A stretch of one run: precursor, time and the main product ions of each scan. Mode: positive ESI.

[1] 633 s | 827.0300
782.2610 -> 33, 783.4714 -> 20, 790.1682 -> 24, 791.1874 -> 21, 796.1249 -> 15, 807.7693 -> 17, 808.3254 -> 100, 809.3002 -> 82, 817.1122 -> 9, 818.2770 -> 10

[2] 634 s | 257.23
114.0119 -> 3, 114.9952 -> 4, 197.1439 -> 20, 198.1484 -> 13, 213.9807 -> 3, 215.1546 -> 6, 239.0777 -> 6, 240.1573 -> 100

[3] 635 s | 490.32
429.2922 -> 5, 446.1727 -> 16, 447.1213 -> 6, 454.1262 -> 14, 455.1231 -> 15, 459.2534 -> 5, 471.2143 -> 6, 472.1501 -> 84, 473.1682 -> 100, 480.8647 -> 6

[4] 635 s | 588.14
527.6716 -> 10, 528.1863 -> 100, 543.2355 -> 12, 544.2427 -> 9, 551.2803 -> 6, 552.1310 -> 7, 560.2615 -> 5, 569.2749 -> 39, 570.1833 -> 51, 571.0577 -> 13

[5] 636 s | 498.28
208.1360 -> 14, 227.2254 -> 7, 424.3742 -> 7, 435.9858 -> 7, 454.2274 -> 25, 462.3430 -> 14, 463.0403 -> 15, 480.0756 -> 100, 480.9528 -> 40, 488.9373 -> 8

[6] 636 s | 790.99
655.4167 -> 10, 728.3522 -> 14, 746.2178 -> 25, 747.1206 -> 25, 754.0291 -> 30, 755.0506 -> 27, 756.4319 -> 16, 772.1575 -> 100, 772.7159 -> 66, 773.3356 -> 76

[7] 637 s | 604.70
542.4050 -> 7, 543.2886 -> 11, 559.1261 -> 9, 560.1900 -> 29, 561.1766 -> 13, 568.1857 -> 24, 569.0144 -> 26, 572.3492 -> 10, 586.2076 -> 100, 587.1457 -> 100

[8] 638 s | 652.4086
353.1057 -> 4, 591.1251 -> 5, 606.0797 -> 4, 608.1232 -> 5, 616.1334 -> 4, 617.1146 -> 5, 620.8975 -> 4, 634.2513 -> 35, 635.2086 -> 100, 642.7796 -> 4

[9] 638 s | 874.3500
798.6973 -> 6, 809.9121 -> 6, 811.9381 -> 6, 812.6342 -> 6, 838.3831 -> 12, 849.4839 -> 6, 855.1063 -> 7, 855.9458 -> 100, 856.5507 -> 11, 865.0801 -> 7

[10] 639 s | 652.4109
265.0999 -> 2, 309.1703 -> 3, 548.0522 -> 2, 591.1341 -> 3, 609.2560 -> 5, 617.2545 -> 3, 621.3312 -> 2, 635.1972 -> 96, 636.2274 -> 100, 643.6708 -> 3

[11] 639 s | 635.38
573.2061 -> 11, 589.3429 -> 7, 591.2714 -> 28, 598.8299 -> 8, 599.4871 -> 11, 599.9944 -> 7, 603.1772 -> 10, 617.2261 -> 100, 618.1377 -> 24, 618.6656 -> 7

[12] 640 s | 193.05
132.9050 -> 47, 137.0714 -> 10, 146.9712 -> 13, 148.9466 -> 9, 150.9686 -> 21, 151.8622 -> 15, 163.0413 -> 11, 164.9388 -> 41, 174.9809 -> 100, 177.9656 -> 6

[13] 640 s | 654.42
526.1577 -> 3, 548.1293 -> 3, 592.1844 -> 3, 593.0934 -> 3, 610.4459 -> 5, 618.2664 -> 7, 619.0781 -> 7, 636.1528 -> 100, 637.1509 -> 85, 637.7914 -> 2

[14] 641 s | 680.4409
308.9763 -> 5, 327.2399 -> 6, 547.1400 -> 5, 618.2681 -> 5, 635.1970 -> 100, 636.3400 -> 8, 644.1595 -> 11, 645.1248 -> 5, 662.2240 -> 43, 663.2531 -> 9

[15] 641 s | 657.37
595.5088 -> 1, 603.3838 -> 1, 611.1840 -> 1, 613.2363 -> 3, 614.3089 -> 2, 621.0079 -> 2, 626.7122 -> 1, 639.1882 -> 15, 640.1775 -> 6, 657.3705 -> 100

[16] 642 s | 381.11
317.2237 -> 3, 321.1997 -> 7, 335.1626 -> 15, 336.2673 -> 4, 337.2233 -> 13, 345.1789 -> 14, 353.1351 -> 6, 362.2587 -> 20, 363.0319 -> 100, 364.1421 -> 14

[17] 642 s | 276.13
188.1757 -> 7, 216.1982 -> 9, 217.0014 -> 9, 218.1024 -> 7, 230.0457 -> 16, 232.0097 -> 11, 234.0193 -> 19, 244.0529 -> 10, 248.1021 -> 19, 258.0847 -> 100

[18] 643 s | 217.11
82.9579 -> 5, 110.9614 -> 12, 128.9898 -> 4, 154.9616 -> 100, 172.9958 -> 68, 189.0113 -> 2, 199.0699 -> 52, 217.1070 -> 8

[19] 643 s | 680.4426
617.0576 -> 7, 619.3105 -> 7, 635.1578 -> 100, 636.2742 -> 35, 637.2418 -> 13, 645.1185 -> 14, 663.1237 -> 63, 663.8113 -> 9, 664.3298 -> 20, 672.0187 -> 7

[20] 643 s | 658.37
612.2825 -> 6, 613.1808 -> 12, 614.2286 -> 13, 615.2462 -> 5, 622.2830 -> 7, 623.1320 -> 10, 628.0862 -> 5, 640.2173 -> 100, 641.2303 -> 27, 649.4290 -> 10

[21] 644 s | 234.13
161.8987 -> 3, 174.1096 -> 2, 188.1511 -> 3, 190.1035 -> 5, 192.1379 -> 3, 206.1446 -> 4, 216.0092 -> 38, 217.0518 -> 100

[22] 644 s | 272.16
160.0693 -> 5, 169.9898 -> 2, 226.0964 -> 7, 236.1136 -> 16, 244.1614 -> 3, 254.0789 -> 100, 255.0286 -> 4

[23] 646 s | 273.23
127.9269 -> 57, 182.1148 -> 6, 214.1801 -> 31, 227.2069 -> 11, 228.1869 -> 5, 229.1876 -> 15, 237.1221 -> 8, 245.0927 -> 15, 255.0653 -> 100, 256.1421 -> 21

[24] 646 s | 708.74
646.2377 -> 6, 648.2178 -> 6, 655.0324 -> 9, 664.2551 -> 23, 672.3256 -> 23, 673.3756 -> 11, 677.0953 -> 10, 690.1513 -> 100, 691.0379 -> 60, 698.8731 -> 7

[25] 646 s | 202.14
156.0375 -> 3, 159.9024 -> 2, 170.0504 -> 4, 174.0031 -> 6, 184.0612 -> 17, 184.9298 -> 100

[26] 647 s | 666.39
603.1053 -> 5, 604.3582 -> 5, 605.3724 -> 5, 621.0287 -> 4, 622.1399 -> 10, 630.3055 -> 11, 631.2765 -> 16, 647.5597 -> 5, 648.1598 -> 37, 649.2214 -> 100

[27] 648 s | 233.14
175.1147 -> 3, 186.9490 -> 4, 188.0133 -> 2, 189.1326 -> 2, 191.1477 -> 4, 197.1840 -> 3, 205.0094 -> 5, 215.0314 -> 27, 216.0430 -> 100

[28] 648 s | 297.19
108.9420 -> 11, 172.9760 -> 7, 237.1169 -> 20, 251.0507 -> 16, 252.1792 -> 9, 261.1571 -> 18, 269.0442 -> 7, 278.2294 -> 11, 279.1050 -> 100, 280.1085 -> 9

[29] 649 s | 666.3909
605.2757 -> 8, 608.2448 -> 4, 621.0912 -> 4, 622.2927 -> 4, 623.1436 -> 9, 631.1564 -> 18, 632.2717 -> 7, 635.0775 -> 4, 649.1940 -> 100, 650.1778 -> 60

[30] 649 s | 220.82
161.0036 -> 16, 174.0579 -> 12, 175.0842 -> 13, 177.1831 -> 12, 178.0233 -> 17, 179.0701 -> 11, 192.0072 -> 17, 193.1724 -> 18, 202.0531 -> 87, 203.0183 -> 100

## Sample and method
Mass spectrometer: 7T LTQ FT Ultra, Thermo Fisher Scientific
Method: reverse phase LC, positive ESI, FT-ICR
Run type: pooled QC
Title: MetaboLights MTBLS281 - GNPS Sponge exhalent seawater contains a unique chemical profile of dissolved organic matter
